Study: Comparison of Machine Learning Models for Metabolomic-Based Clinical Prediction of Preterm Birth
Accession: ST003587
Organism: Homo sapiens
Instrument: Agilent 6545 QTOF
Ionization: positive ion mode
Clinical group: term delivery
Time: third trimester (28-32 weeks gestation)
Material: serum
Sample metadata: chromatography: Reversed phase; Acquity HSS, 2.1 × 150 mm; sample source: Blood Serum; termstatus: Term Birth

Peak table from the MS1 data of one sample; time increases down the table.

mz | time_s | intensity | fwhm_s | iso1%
160.562 | 531 | 3.1e2 | 2 | -
242.573 | 531 | 3.9e2 | 2 | -
425.147 | 531 | 3.8e2 | 3 | -
795.358 | 531 | 3.6e2 | 2 | -
110.008 | 532 | 4.0e2 | 2 | -
651.427 | 534 | 4.6e2 | 12 | -
226.950 | 535 | 2.9e2 | 3 | -
231.908 | 535 | 2.9e2 | 3 | -
184.003 | 535 | 5.1e2 | 105 | -
70.493 | 535 | 4.6e2 | 44 | -
277.176 | 535 | 3.2e2 | 5 | -
247.166 | 536 | 5.5e2 | 16 | -
299.080 | 536 | 5.9e2 | 3 | -
607.400 | 537 | 5.9e2 | 11 | -
271.085 | 537 | 4.3e2 | 2 | -
64.016 | 537 | 3.2e2 | 6 | -
138.980 | 537 | 3.9e2 | 8 | -
380.254 | 537 | 5.1e2 | 9 | -
241.177 | 538 | 7.1e2 | 4 | -
288.919 | 538 | 3.0e2 | 5 | -
90.976 | 538 | 4.6e2 | 109 | -
395.229 | 539 | 2.5e2 | 2 | -
227.081 | 539 | 3.7e2 | 3 | -
186.980 | 539 | 3.7e2 | 26 | -
126.964 | 539 | 2.7e2 | 2 | -
119.086 | 539 | 3.1e2 | 2 | -
110.008 | 540 | 3.5e2 | 8 | -
520.320 | 540 | 3.4e2 | 8 | -
285.203 | 540 | 3.0e2 | 1 | -
323.160 | 541 | 5.9e2 | 6 | -
253.630 | 541 | 5.6e2 | 5 | -
461.271 | 541 | 3.6e2 | 3 | -
490.288 | 541 | 5.6e2 | 5 | -
187.585 | 541 | 5.8e2 | 2 | -
498.307 | 541 | 3.4e2 | 10 | -
305.910 | 541 | 2.9e2 | 5 | -
295.188 | 542 | 5.5e2 | 4 | -
106.004 | 542 | 3.0e2 | 7 | -
286.309 | 542 | 3.5e2 | 5 | -
943.990 | 543 | 3.4e2 | 4 | -
277.176 | 543 | 2.9e2 | 3 | -
563.375 | 543 | 6.8e2 | 11 | -
476.294 | 543 | 6.6e2 | 11 | -
290.207 | 544 | 3.1e2 | 3 | -
64.016 | 544 | 2.9e2 | 4 | -
78.999 | 545 | 4.3e2 | 4 | -
72.937 | 545 | 3.2e2 | 3 | -
476.796 | 545 | 2.6e2 | 5 | -
519.348 | 547 | 8.1e2 | 11 | -
190.159 | 547 | 6.5e2 | 6 | -
405.223 | 547 | 5.6e2 | 3 | -
305.910 | 547 | 2.5e2 | 3 | -
454.281 | 548 | 6.8e2 | 11 | 56
276.194 | 548 | 5.0e2 | 3 | -
110.008 | 549 | 3.1e2 | 7 | -
277.176 | 549 | 2.5e2 | 4 | -
87.924 | 550 | 3.0e2 | 3 | -
278.639 | 550 | 5.6e2 | 5 | -
425.213 | 550 | 5.0e2 | 5 | -
432.770 | 550 | 3.6e2 | 7 | -
72.937 | 550 | 3.4e2 | 4 | -
518.322 | 550 | 9.7e2 | 4 | -
473.144 | 550 | 4.0e2 | 6 | -
454.783 | 550 | 3.4e2 | 3 | -
475.322 | 552 | 8.1e2 | 9 | -
100.075 | 552 | 3.3e2 | 7 | -
542.322 | 553 | 5.5e2 | 5 | -
235.166 | 553 | 4.0e2 | 5 | -
445.278 | 553 | 3.1e2 | 3 | -
432.268 | 553 | 7.5e2 | 11 | -
242.117 | 553 | 5.6e2 | 3 | -
410.255 | 555 | 9.0e2 | 11 | 39
397.255 | 555 | 6.3e2 | 4 | -
593.367 | 555 | 3.8e2 | 4 | -
305.909 | 555 | 2.8e2 | 6 | -
943.988 | 555 | 2.4e2 | 2 | -
388.242 | 556 | 6.6e2 | 12 | -
227.200 | 556 | 5.5e2 | 4 | -
439.228 | 557 | 6.6e2 | 4 | -
78.999 | 557 | 3.4e2 | 10 | -
643.283 | 557 | 3.0e2 | 2 | -
139.987 | 557 | 2.9e2 | 4 | -
305.208 | 557 | 3.7e2 | 4 | -
64.016 | 557 | 3.1e2 | 4 | -
126.964 | 557 | 2.8e2 | 3 | -
110.008 | 558 | 3.6e2 | 9 | -
231.908 | 558 | 2.9e2 | 6 | -
72.937 | 558 | 3.7e2 | 7 | -
753.495 | 558 | 3.6e2 | 9 | -
99.968 | 558 | 3.2e2 | 3 | -
279.098 | 558 | 3.5e2 | 2 | -
90.976 | 559 | 4.1e2 | 38 | -
314.340 | 559 | 4.5e2 | 5 | -
305.911 | 559 | 2.8e2 | 3 | -
549.341 | 560 | 5.5e2 | 13 | -
679.458 | 560 | 3.7e2 | 7 | -
571.355 | 560 | 3.3e2 | 10 | -
101.070 | 561 | 2.6e2 | 3 | -
516.304 | 561 | 6.1e2 | 6 | -
431.296 | 561 | 5.5e2 | 7 | -
